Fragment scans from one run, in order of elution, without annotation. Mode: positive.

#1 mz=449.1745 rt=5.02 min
m/z 449.174 = 100, 447.280 = 20, 447.236 = 5, 446.319 = 2, 446.276 = 1, 407.236 = 2, 387.202 = 2, 351.210 = 2, 334.093 = 4, 333.091 = 23, 278.175 = 2, 261.105 = 2, 247.084 = 1, 245.137 = 1, 233.076 = 3, 193.121 = 1, 191.107 = 1, 142.158 = 7, 139.049 = 1, 137.059 = 1, 125.094 = 2, 107.084 = 1.

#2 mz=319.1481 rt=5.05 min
m/z 319.148 = 100, 317.212 = 3, 317.169 = 5, 305.262 = 4, 303.240 = 7, 302.244 = 4, 301.230 = 3, 300.233 = 3, 261.108 = 3, 247.085 = 4, 231.087 = 3, 215.107 = 3, 215.058 = 3, 215.019 = 9, 197.112 = 17, 197.007 = 5, 178.999 = 4, 149.060 = 3, 135.078 = 3, 107.083 = 3, 105.032 = 5, 93.070 = 4.

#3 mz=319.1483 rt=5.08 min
m/z 319.148 = 100, 317.165 = 3, 305.256 = 26, 303.238 = 3, 301.222 = 3, 277.262 = 7, 271.129 = 3, 267.087 = 3, 247.084 = 5, 227.057 = 3, 217.075 = 4, 215.022 = 7, 197.112 = 22, 197.011 = 6, 188.141 = 2, 178.999 = 3, 160.989 = 2, 149.056 = 7, 120.080 = 2, 109.100 = 2, 107.049 = 4, 105.034 = 6.

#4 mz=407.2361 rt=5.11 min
m/z 407.236 = 100, 405.308 = 2, 405.222 = 11, 391.329 = 4, 387.201 = 4, 381.084 = 2, 369.189 = 2, 367.172 = 3, 365.169 = 2, 347.151 = 2, 295.224 = 16, 277.215 = 4, 263.077 = 3, 247.082 = 4, 245.068 = 2, 243.056 = 7, 229.070 = 3, 179.141 = 3, 165.133 = 2, 163.026 = 2, 114.065 = 55, 105.033 = 5.

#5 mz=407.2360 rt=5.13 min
m/z 407.236 = 100, 405.218 = 12, 391.333 = 4, 389.311 = 2, 387.200 = 3, 369.193 = 2, 367.174 = 2, 349.164 = 2, 347.147 = 2, 333.203 = 2, 295.223 = 7, 277.211 = 3, 247.080 = 3, 243.058 = 4, 237.100 = 2, 197.010 = 2, 181.035 = 2, 179.139 = 3, 163.027 = 2, 149.057 = 2, 114.064 = 34, 105.032 = 5.

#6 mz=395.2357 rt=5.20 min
m/z 395.238 = 52, 393.292 = 81, 393.224 = 23, 392.288 = 100, 378.283 = 7, 377.281 = 15, 375.285 = 16, 374.279 = 16, 369.191 = 17, 367.175 = 10, 359.268 = 9, 352.183 = 12, 351.181 = 65, 349.160 = 7, 337.104 = 8, 335.216 = 7, 335.182 = 7, 333.169 = 27, 263.074 = 7, 247.083 = 9, 215.023 = 7, 107.083 = 8.

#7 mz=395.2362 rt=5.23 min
m/z 395.238 = 72, 393.289 = 69, 393.218 = 41, 392.286 = 76, 377.311 = 13, 377.276 = 30, 375.295 = 13, 374.276 = 20, 369.191 = 29, 359.267 = 13, 352.182 = 13, 351.180 = 100, 335.265 = 13, 335.209 = 17, 333.173 = 30, 263.080 = 15, 245.067 = 15, 209.119 = 12, 149.095 = 11, 137.093 = 11, 125.095 = 12, 107.086 = 14.

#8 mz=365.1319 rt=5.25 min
m/z 365.131 = 100, 363.298 = 7, 363.210 = 13, 363.177 = 10, 346.271 = 8, 321.246 = 9, 313.096 = 7, 303.242 = 7, 275.196 = 10, 263.078 = 12, 247.083 = 8, 245.064 = 10, 243.088 = 7, 233.076 = 10, 215.022 = 14, 197.011 = 8, 178.084 = 14, 151.110 = 12, 145.102 = 8, 121.092 = 8, 109.063 = 7, 95.084 = 13.

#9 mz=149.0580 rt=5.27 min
m/z 149.059 = 18, 106.035 = 7, 105.033 = 100, 105.005 = 5, 97.004 = 5, 95.047 = 38, 77.039 = 18.

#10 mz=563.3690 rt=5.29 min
m/z 563.369 = 100, 561.335 = 8, 560.362 = 1, 560.321 = 1, 505.307 = 1, 447.270 = 1, 338.102 = 1, 337.099 = 2, 335.177 = 1, 323.178 = 1, 277.173 = 1, 267.153 = 1, 261.106 = 2, 251.122 = 1, 227.125 = 1, 155.106 = 1.

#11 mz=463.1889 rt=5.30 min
m/z 463.189 = 100, 461.331 = 3, 461.281 = 3, 461.176 = 1, 460.268 = 2, 403.184 = 1, 369.193 = 1, 349.110 = 1, 348.108 = 2, 347.106 = 15, 341.152 = 1, 280.190 = 1, 271.114 = 1, 261.107 = 1, 234.078 = 1, 233.075 = 3, 170.115 = 1, 145.100 = 1, 121.101 = 1, 111.077 = 1.

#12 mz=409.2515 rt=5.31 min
m/z 409.252 = 100, 407.324 = 4, 407.238 = 19, 391.323 = 1, 389.311 = 1, 389.224 = 1, 383.171 = 1, 365.153 = 1, 347.143 = 1, 333.172 = 1, 283.148 = 1, 269.132 = 3, 263.072 = 1, 261.101 = 1, 247.080 = 2, 245.065 = 1, 149.131 = 1, 149.019 = 1, 115.067 = 2, 114.065 = 33, 109.062 = 1, 93.070 = 1.

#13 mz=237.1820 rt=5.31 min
m/z 231.089 = 3, 229.069 = 3, 217.069 = 6, 215.057 = 3, 215.024 = 3, 197.011 = 5, 189.042 = 5, 167.019 = 5, 163.073 = 32, 153.018 = 3, 151.110 = 5, 149.011 = 5, 133.098 = 6, 127.110 = 4, 123.044 = 4, 109.100 = 3, 107.084 = 4, 105.067 = 4, 105.032 = 100, 95.049 = 10, 91.057 = 3, 81.072 = 6.

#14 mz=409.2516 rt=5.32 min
m/z 409.252 = 100, 407.317 = 2, 407.235 = 14, 392.280 = 1, 391.336 = 1, 390.303 = 1, 389.310 = 2, 383.171 = 1, 369.187 = 1, 365.158 = 3, 349.167 = 1, 283.147 = 1, 269.132 = 4, 247.082 = 1, 245.070 = 1, 233.068 = 1, 197.009 = 1, 149.016 = 1, 115.068 = 1, 114.065 = 26, 111.081 = 1, 107.083 = 1.

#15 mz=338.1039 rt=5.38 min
m/z 338.104 = 32, 336.289 = 8, 336.220 = 56, 335.216 = 22, 320.276 = 18, 319.270 = 100, 318.208 = 8, 296.252 = 8, 294.919 = 8, 292.280 = 8, 291.275 = 14, 261.102 = 10, 247.082 = 24, 229.071 = 9, 215.023 = 9, 180.099 = 21, 168.136 = 14, 167.128 = 11, 149.010 = 12, 110.062 = 8, 105.032 = 15, 95.085 = 8.

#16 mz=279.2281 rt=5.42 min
m/z 277.174 = 100, 263.245 = 11, 219.049 = 5, 215.019 = 13, 199.063 = 6, 163.027 = 6, 149.131 = 6, 147.114 = 5, 145.101 = 5, 135.115 = 5, 131.082 = 6, 121.098 = 12, 117.068 = 5, 109.099 = 12, 107.084 = 18, 105.068 = 6, 105.035 = 7, 95.084 = 13, 93.069 = 19, 91.055 = 6, 81.070 = 16, 79.054 = 13.

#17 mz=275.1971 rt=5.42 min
m/z 275.195 = 84, 234.951 = 100, 211.204 = 36, 163.111 = 41, 149.095 = 46, 147.114 = 28, 145.099 = 48, 135.080 = 27, 133.098 = 48, 131.084 = 44, 121.064 = 26, 119.083 = 48, 117.067 = 43, 109.099 = 32, 107.083 = 77, 107.048 = 29, 105.068 = 71, 105.041 = 32, 95.086 = 64, 93.068 = 42, 91.055 = 26, 79.052 = 31.

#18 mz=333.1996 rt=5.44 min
m/z 333.200 = 58, 331.183 = 16, 319.269 = 7, 317.175 = 6, 261.099 = 5, 247.081 = 11, 237.064 = 10, 229.071 = 8, 219.051 = 10, 203.056 = 4, 189.041 = 4, 150.060 = 7, 149.132 = 5, 149.058 = 100, 119.084 = 5, 109.100 = 11, 107.083 = 5, 106.036 = 5, 105.033 = 27, 95.084 = 11, 93.069 = 7, 81.070 = 6.

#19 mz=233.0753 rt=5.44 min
m/z 231.087 = 43, 229.073 = 14, 217.074 = 20, 215.020 = 14, 203.059 = 11, 199.062 = 11, 189.040 = 10, 185.045 = 14, 184.091 = 14, 167.021 = 37, 152.060 = 14, 149.010 = 100, 146.994 = 10, 144.061 = 11, 137.026 = 10, 131.000 = 79, 112.989 = 22, 109.100 = 26, 105.044 = 11, 98.974 = 27, 95.083 = 14, 81.069 = 13.

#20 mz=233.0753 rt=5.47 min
m/z 231.087 = 28, 229.070 = 18, 217.070 = 24, 203.054 = 12, 199.061 = 9, 193.036 = 10, 189.043 = 9, 175.026 = 12, 167.020 = 46, 157.014 = 10, 155.035 = 13, 152.060 = 11, 149.010 = 72, 131.000 = 100, 112.990 = 20, 109.100 = 17, 105.032 = 10, 100.989 = 14, 98.973 = 20, 95.085 = 14, 91.053 = 14, 81.070 = 13.

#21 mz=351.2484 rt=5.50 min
m/z 351.247 = 85, 349.285 = 45, 349.229 = 43, 349.195 = 100, 335.185 = 62, 333.284 = 51, 291.189 = 66, 277.212 = 41, 259.203 = 53, 247.082 = 49, 173.129 = 40, 161.131 = 60, 151.110 = 39, 147.115 = 67, 135.113 = 56, 133.098 = 71, 119.083 = 69, 107.085 = 79, 105.069 = 76, 105.032 = 42, 95.084 = 56, 93.069 = 48.

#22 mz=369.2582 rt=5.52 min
m/z 369.256 = 40, 367.176 = 52, 353.195 = 25, 351.183 = 17, 349.168 = 23, 277.211 = 28, 269.171 = 16, 247.082 = 44, 229.140 = 100, 229.071 = 33, 173.115 = 28, 155.104 = 32, 151.109 = 19, 149.131 = 21, 147.114 = 16, 133.101 = 15, 119.083 = 23, 109.100 = 75, 107.084 = 33, 95.085 = 27, 91.053 = 16, 81.070 = 31.

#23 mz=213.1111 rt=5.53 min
m/z 203.055 = 6, 189.039 = 8, 183.031 = 6, 175.026 = 8, 173.046 = 7, 157.015 = 6, 153.020 = 8, 150.061 = 11, 149.058 = 46, 149.008 = 9, 133.103 = 5, 131.000 = 23, 116.984 = 7, 112.989 = 6, 106.036 = 7, 105.067 = 10, 105.032 = 100, 98.973 = 7, 95.085 = 6, 95.048 = 16, 84.958 = 10, 79.054 = 7.

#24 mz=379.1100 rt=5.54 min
m/z 379.111 = 100, 377.311 = 6, 377.221 = 12, 377.193 = 7, 376.293 = 5, 361.234 = 3, 353.195 = 3, 261.102 = 2, 259.081 = 3, 247.082 = 3, 231.093 = 2, 229.075 = 5, 227.054 = 3, 197.005 = 2, 193.123 = 3, 149.058 = 7, 147.114 = 3, 131.086 = 2, 121.098 = 4, 105.032 = 5, 95.083 = 3, 93.069 = 2.

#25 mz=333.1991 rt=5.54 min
m/z 333.200 = 31, 331.271 = 5, 331.200 = 25, 330.198 = 4, 285.101 = 5, 247.079 = 7, 245.064 = 8, 231.088 = 5, 229.076 = 4, 219.049 = 4, 215.016 = 8, 201.038 = 4, 179.002 = 4, 151.109 = 4, 150.060 = 12, 149.057 = 100, 136.051 = 11, 133.100 = 4, 109.100 = 6, 107.084 = 8, 105.032 = 31, 95.085 = 6.

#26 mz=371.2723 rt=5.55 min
m/z 371.272 = 100, 369.258 = 10, 369.192 = 5, 351.178 = 6, 277.211 = 4, 263.075 = 6, 247.083 = 10, 245.066 = 5, 229.142 = 8, 229.072 = 6, 173.117 = 5, 155.104 = 5, 149.056 = 7, 147.043 = 12, 135.116 = 4, 133.098 = 4, 123.115 = 4, 121.100 = 4, 119.084 = 5, 109.101 = 13, 107.084 = 4, 81.070 = 4.

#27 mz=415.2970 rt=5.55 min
m/z 415.298 = 100, 413.282 = 12, 413.197 = 2, 412.270 = 2, 397.281 = 1, 390.223 = 1, 389.213 = 2, 371.202 = 2, 367.169 = 3, 353.197 = 4, 335.182 = 2, 277.099 = 1, 263.075 = 2, 259.081 = 2, 247.082 = 2, 245.070 = 1, 233.073 = 2, 229.068 = 1, 217.073 = 1, 135.076 = 1, 119.082 = 2, 83.082 = 1.

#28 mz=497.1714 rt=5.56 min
m/z 497.173 = 100, 495.375 = 4, 495.318 = 5, 495.292 = 4, 495.250 = 3, 495.191 = 2, 494.309 = 3, 477.366 = 2, 382.093 = 2, 381.089 = 7, 305.097 = 1, 285.103 = 1, 283.169 = 2, 277.064 = 4, 262.109 = 3, 261.105 = 23, 247.083 = 1, 234.078 = 1, 233.076 = 8, 163.074 = 2, 133.085 = 4, 129.050 = 2.

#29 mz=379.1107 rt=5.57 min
m/z 379.110 = 100, 377.311 = 9, 377.225 = 26, 377.186 = 7, 361.238 = 4, 261.097 = 4, 247.082 = 11, 245.066 = 6, 229.070 = 5, 217.073 = 4, 215.125 = 4, 213.076 = 4, 197.010 = 4, 193.120 = 5, 189.043 = 5, 149.058 = 10, 133.100 = 4, 119.083 = 4, 109.100 = 5, 107.085 = 4, 105.033 = 7, 95.083 = 7.

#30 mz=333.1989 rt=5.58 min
m/z 333.201 = 24, 331.201 = 21, 330.198 = 5, 287.109 = 4, 269.102 = 3, 247.081 = 7, 233.066 = 3, 231.088 = 4, 229.073 = 3, 215.016 = 7, 150.060 = 10, 149.058 = 100, 149.011 = 3, 136.051 = 7, 124.110 = 4, 109.100 = 4, 107.084 = 3, 105.032 = 29, 97.101 = 4, 95.085 = 6, 93.070 = 6, 83.082 = 4.

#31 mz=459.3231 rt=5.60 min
m/z 459.323 = 100, 457.307 = 14, 457.212 = 1, 456.269 = 2, 444.267 = 2, 434.283 = 1, 417.161 = 1, 399.150 = 2, 371.199 = 1, 369.189 = 2, 367.168 = 1, 353.194 = 1, 351.178 = 1, 261.105 = 2, 249.107 = 1, 247.084 = 2, 245.066 = 1, 234.075 = 1, 229.074 = 2, 163.072 = 1, 149.059 = 1, 105.033 = 2.

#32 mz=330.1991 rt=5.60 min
m/z 330.200 = 82, 277.213 = 5, 247.084 = 11, 229.071 = 6, 217.070 = 4, 150.060 = 8, 149.058 = 100, 137.092 = 4, 127.109 = 5, 125.096 = 4, 121.100 = 6, 109.098 = 5, 109.063 = 4, 107.084 = 5, 105.033 = 26, 97.099 = 4, 95.083 = 7, 95.048 = 5, 93.069 = 4, 91.052 = 5, 81.069 = 6, 79.054 = 4.

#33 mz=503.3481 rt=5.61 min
m/z 503.348 = 100, 501.329 = 15, 500.328 = 1, 500.295 = 1, 500.181 = 2, 435.165 = 2, 417.158 = 2, 399.144 = 2, 388.246 = 2, 351.176 = 1, 267.155 = 1, 265.141 = 1, 263.080 = 1, 262.109 = 3, 261.106 = 5, 245.067 = 1, 233.077 = 2, 149.057 = 1, 125.093 = 1, 109.099 = 1, 107.083 = 1, 95.083 = 1.

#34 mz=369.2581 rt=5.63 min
m/z 369.257 = 100, 367.240 = 33, 353.191 = 20, 351.179 = 46, 335.186 = 18, 277.211 = 23, 263.080 = 20, 247.080 = 33, 245.066 = 20, 231.088 = 19, 229.140 = 97, 229.072 = 35, 217.072 = 21, 173.117 = 23, 172.131 = 31, 155.107 = 26, 154.120 = 23, 137.093 = 23, 133.099 = 26, 119.084 = 23, 109.099 = 63, 107.084 = 24.

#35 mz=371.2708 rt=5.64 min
m/z 371.272 = 100, 369.255 = 28, 369.193 = 12, 353.190 = 6, 351.180 = 10, 319.235 = 5, 277.212 = 5, 261.097 = 5, 247.081 = 15, 231.086 = 5, 229.136 = 7, 229.072 = 12, 211.063 = 5, 191.067 = 5, 172.131 = 8, 154.120 = 14, 149.057 = 11, 137.094 = 5, 125.093 = 5, 109.102 = 7, 105.033 = 7, 81.070 = 4.

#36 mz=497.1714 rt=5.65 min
m/z 497.171 = 100, 495.326 = 1, 495.283 = 1, 383.095 = 1, 382.093 = 5, 381.089 = 23, 375.137 = 2, 305.098 = 1, 278.067 = 2, 277.065 = 8, 261.106 = 5, 235.084 = 1, 234.079 = 4, 233.075 = 25, 157.082 = 1, 133.083 = 1, 129.050 = 3, 105.032 = 1, 89.058 = 1.

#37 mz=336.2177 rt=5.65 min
m/z 336.218 = 100, 334.274 = 8, 334.196 = 11, 285.059 = 7, 263.080 = 7, 259.120 = 6, 251.113 = 8, 247.082 = 19, 245.065 = 8, 235.083 = 7, 231.087 = 9, 229.079 = 7, 215.018 = 9, 197.012 = 7, 195.097 = 11, 178.999 = 11, 149.056 = 7, 133.098 = 6, 121.099 = 10, 105.032 = 17, 95.085 = 8, 93.070 = 7.

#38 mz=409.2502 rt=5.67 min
m/z 409.251 = 78, 407.322 = 6, 407.234 = 100, 406.269 = 5, 385.185 = 6, 369.191 = 14, 367.185 = 4, 351.180 = 13, 349.166 = 4, 293.218 = 4, 269.132 = 7, 263.074 = 4, 261.104 = 6, 247.081 = 15, 231.088 = 8, 229.070 = 7, 211.134 = 6, 195.119 = 5, 151.074 = 5, 109.100 = 6, 105.031 = 5, 95.084 = 6.

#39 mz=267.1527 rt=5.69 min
m/z 267.151 = 57, 265.259 = 100, 265.172 = 4, 265.127 = 10, 249.143 = 14, 247.082 = 11, 245.064 = 6, 185.048 = 4, 183.071 = 5, 183.030 = 6, 165.135 = 7, 110.082 = 4, 105.034 = 7, 95.047 = 5, 81.068 = 4, 79.053 = 5.

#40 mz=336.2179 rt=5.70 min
m/z 336.217 = 100, 334.198 = 13, 318.234 = 10, 308.253 = 11, 294.238 = 12, 263.075 = 15, 261.098 = 18, 255.085 = 9, 247.082 = 22, 245.063 = 16, 227.058 = 11, 213.075 = 12, 203.053 = 14, 197.009 = 19, 195.093 = 12, 178.999 = 16, 151.117 = 12, 119.084 = 12, 109.101 = 16, 105.031 = 24, 95.085 = 12, 93.068 = 10.

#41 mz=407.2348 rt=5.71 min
m/z 407.235 = 100, 405.328 = 3, 405.249 = 8, 405.219 = 10, 404.308 = 4, 389.235 = 3, 386.298 = 3, 369.194 = 4, 351.179 = 4, 349.144 = 3, 285.089 = 3, 261.096 = 3, 247.084 = 3, 245.065 = 3, 229.071 = 5, 165.123 = 3, 135.080 = 3, 125.096 = 3, 123.115 = 3, 109.099 = 3, 107.085 = 3, 105.035 = 3.

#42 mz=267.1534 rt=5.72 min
m/z 267.152 = 22, 265.260 = 100, 265.136 = 3, 249.143 = 5, 245.063 = 2, 229.071 = 2, 227.059 = 2, 215.021 = 5, 197.012 = 2, 179.153 = 2, 169.048 = 2, 166.141 = 2, 165.138 = 4, 152.130 = 13, 138.043 = 2, 135.079 = 3, 123.087 = 2, 111.076 = 2, 110.081 = 2, 109.073 = 3, 107.086 = 3, 91.055 = 3.

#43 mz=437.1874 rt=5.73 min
m/z 437.187 = 100, 435.341 = 1, 435.266 = 12, 434.334 = 1, 434.251 = 1, 389.221 = 1, 387.199 = 1, 371.200 = 2, 370.193 = 1, 369.191 = 3, 367.173 = 1, 353.194 = 1, 351.180 = 3, 335.186 = 1, 333.169 = 1, 304.120 = 1, 303.117 = 2, 243.054 = 1, 233.069 = 1, 159.116 = 1, 119.083 = 1.

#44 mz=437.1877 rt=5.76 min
m/z 437.187 = 100, 435.350 = 1, 435.266 = 13, 434.257 = 1, 417.348 = 1, 387.203 = 1, 371.203 = 5, 370.188 = 1, 369.188 = 4, 353.191 = 1, 352.185 = 1, 351.180 = 4, 333.171 = 1, 303.115 = 2, 273.096 = 1, 263.079 = 1, 259.085 = 1, 247.089 = 1, 119.083 = 1, 109.100 = 1, 107.082 = 1, 95.083 = 1.

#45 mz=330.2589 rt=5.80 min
m/z 277.211 = 7, 261.096 = 16, 247.081 = 100, 243.088 = 8, 231.087 = 30, 229.071 = 61, 217.071 = 16, 213.076 = 12, 211.061 = 21, 155.105 = 8, 149.058 = 29, 147.114 = 7, 133.099 = 9, 121.099 = 8, 119.083 = 9, 109.099 = 25, 107.084 = 12, 105.068 = 7, 105.032 = 10, 95.084 = 15, 93.069 = 11, 81.069 = 13.

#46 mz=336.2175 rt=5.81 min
m/z 336.218 = 100, 318.237 = 7, 294.240 = 14, 276.227 = 5, 261.097 = 5, 259.082 = 8, 251.075 = 11, 248.083 = 8, 247.083 = 20, 233.061 = 5, 231.086 = 9, 229.072 = 15, 217.072 = 7, 215.021 = 7, 211.062 = 5, 195.096 = 16, 121.097 = 5, 119.083 = 6, 105.033 = 5, 95.084 = 6, 93.069 = 5, 67.054 = 5.

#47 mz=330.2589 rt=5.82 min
m/z 261.097 = 12, 247.081 = 100, 243.086 = 9, 231.086 = 28, 229.072 = 57, 217.071 = 18, 213.076 = 11, 211.061 = 17, 199.060 = 8, 155.104 = 8, 149.057 = 31, 147.115 = 9, 133.100 = 10, 119.083 = 9, 109.100 = 23, 107.084 = 12, 105.068 = 10, 105.032 = 9, 95.084 = 14, 93.069 = 16, 81.069 = 14, 79.053 = 8.

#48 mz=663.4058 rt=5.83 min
m/z 663.404 = 24, 389.211 = 3, 388.203 = 7, 387.200 = 27, 371.204 = 15, 370.193 = 23, 369.189 = 100, 353.194 = 7, 352.182 = 6, 351.179 = 30, 336.218 = 3, 335.214 = 12, 333.170 = 3, 287.112 = 2, 261.096 = 7, 248.085 = 3, 247.081 = 26, 243.087 = 2, 231.086 = 7, 229.071 = 11, 213.077 = 3, 211.061 = 3.

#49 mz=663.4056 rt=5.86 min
m/z 663.405 = 21, 388.202 = 6, 387.199 = 28, 372.207 = 3, 371.205 = 19, 370.193 = 24, 369.190 = 100, 353.195 = 12, 352.184 = 7, 351.179 = 30, 335.215 = 13, 333.167 = 4, 287.113 = 5, 285.096 = 4, 273.096 = 4, 269.101 = 5, 261.098 = 6, 247.081 = 27, 231.087 = 8, 229.072 = 11, 213.076 = 4, 211.060 = 4.

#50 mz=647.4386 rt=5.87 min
m/z 645.402 = 2, 369.190 = 1, 355.178 = 1, 353.208 = 1, 338.234 = 2, 338.104 = 2, 337.228 = 12, 337.099 = 18, 336.218 = 21, 335.214 = 100, 333.198 = 2, 331.182 = 1.

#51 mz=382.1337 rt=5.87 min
m/z 382.131 = 97, 380.328 = 21, 380.243 = 29, 379.326 = 62, 379.244 = 27, 361.316 = 19, 335.138 = 14, 293.207 = 100, 261.089 = 23, 259.091 = 14, 247.078 = 16, 243.083 = 15, 229.071 = 14, 215.023 = 21, 213.035 = 63, 197.006 = 19, 192.136 = 56, 180.990 = 15, 178.123 = 14, 164.104 = 31, 123.113 = 14, 91.054 = 16.

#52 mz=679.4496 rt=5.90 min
m/z 679.451 = 100, 677.432 = 7, 676.436 = 1, 387.203 = 1, 381.126 = 2, 371.206 = 1, 370.195 = 1, 369.190 = 3, 368.207 = 1, 367.238 = 1, 367.202 = 5, 366.132 = 3, 365.224 = 4, 365.191 = 2, 365.131 = 14, 363.113 = 1, 351.177 = 1, 341.188 = 1, 338.103 = 1, 337.225 = 1, 337.098 = 7, 335.214 = 3.

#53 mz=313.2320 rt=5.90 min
m/z 295.223 = 8, 195.135 = 5, 179.140 = 7, 173.114 = 18, 165.125 = 5, 155.105 = 20, 150.061 = 6, 149.057 = 100, 147.114 = 8, 142.936 = 9, 137.092 = 5, 135.116 = 5, 133.098 = 7, 123.113 = 6, 109.099 = 26, 107.083 = 12, 105.031 = 39, 95.083 = 6, 93.068 = 9, 91.053 = 6, 81.070 = 9, 79.052 = 5.

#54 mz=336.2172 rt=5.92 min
m/z 336.217 = 48, 294.237 = 11, 285.058 = 18, 269.101 = 7, 267.049 = 13, 248.085 = 8, 247.080 = 38, 230.076 = 6, 229.069 = 18, 217.071 = 9, 216.024 = 6, 215.019 = 51, 197.008 = 42, 195.096 = 6, 178.999 = 30, 160.987 = 13, 151.061 = 8, 150.060 = 28, 149.057 = 80, 106.036 = 9, 105.032 = 100, 95.047 = 6.

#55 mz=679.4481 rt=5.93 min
m/z 679.449 = 100, 677.435 = 7, 620.224 = 3, 619.214 = 5, 469.037 = 2, 385.182 = 2, 369.188 = 3, 368.206 = 3, 367.203 = 14, 366.228 = 3, 366.134 = 13, 365.223 = 12, 365.189 = 7, 365.130 = 49, 364.121 = 1, 363.242 = 2, 363.209 = 4, 363.115 = 6, 338.102 = 9, 337.099 = 45, 335.213 = 4, 149.057 = 2.

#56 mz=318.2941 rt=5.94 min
m/z 151.062 = 7, 150.060 = 86, 149.057 = 100, 107.037 = 1, 106.035 = 24, 105.032 = 43.

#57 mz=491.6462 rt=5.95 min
m/z 477.102 = 2, 476.101 = 10, 475.097 = 35, 389.083 = 9, 372.076 = 3, 371.073 = 15, 345.058 = 4, 336.087 = 2, 335.093 = 13, 334.090 = 100, 285.059 = 8, 273.072 = 3, 267.049 = 8, 249.038 = 2, 215.018 = 9, 197.008 = 8, 178.998 = 5, 160.988 = 3, 150.060 = 7, 149.057 = 67, 106.035 = 4, 105.031 = 44.

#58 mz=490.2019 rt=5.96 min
m/z 476.101 = 8, 475.097 = 34, 390.087 = 2, 389.083 = 9, 372.077 = 3, 371.073 = 14, 345.058 = 3, 336.088 = 2, 335.092 = 9, 334.090 = 100, 285.059 = 8, 273.072 = 3, 267.048 = 7, 249.038 = 2, 215.018 = 8, 197.008 = 7, 178.998 = 4, 160.988 = 2, 150.060 = 5, 149.057 = 60, 106.035 = 3, 105.031 = 38.

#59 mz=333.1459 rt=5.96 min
m/z 215.018 = 7, 197.008 = 6, 178.998 = 4, 160.988 = 2, 150.060 = 12, 149.057 = 100, 106.035 = 3, 105.032 = 34, 95.047 = 1.

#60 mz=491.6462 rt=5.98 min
m/z 477.103 = 2, 476.101 = 10, 475.097 = 36, 389.083 = 10, 372.076 = 3, 371.073 = 16, 345.058 = 4, 336.087 = 2, 335.092 = 13, 334.090 = 100, 285.058 = 9, 273.072 = 3, 267.048 = 8, 249.038 = 3, 215.018 = 10, 197.008 = 8, 178.998 = 6, 160.988 = 3, 150.060 = 7, 149.056 = 67, 106.035 = 4, 105.031 = 44.

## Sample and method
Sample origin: Homo sapiens
Mass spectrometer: impact
Sample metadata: clinical group: type 1 diabetes; material: feces; extract: methanol-water (1:1); method: C18 reverse phase, positive ESI, Bruker Maxis Impact
Project: SEED Grants - - Fecal
Tags: GNPS, SEED Grants, Metabolomics, Fecal
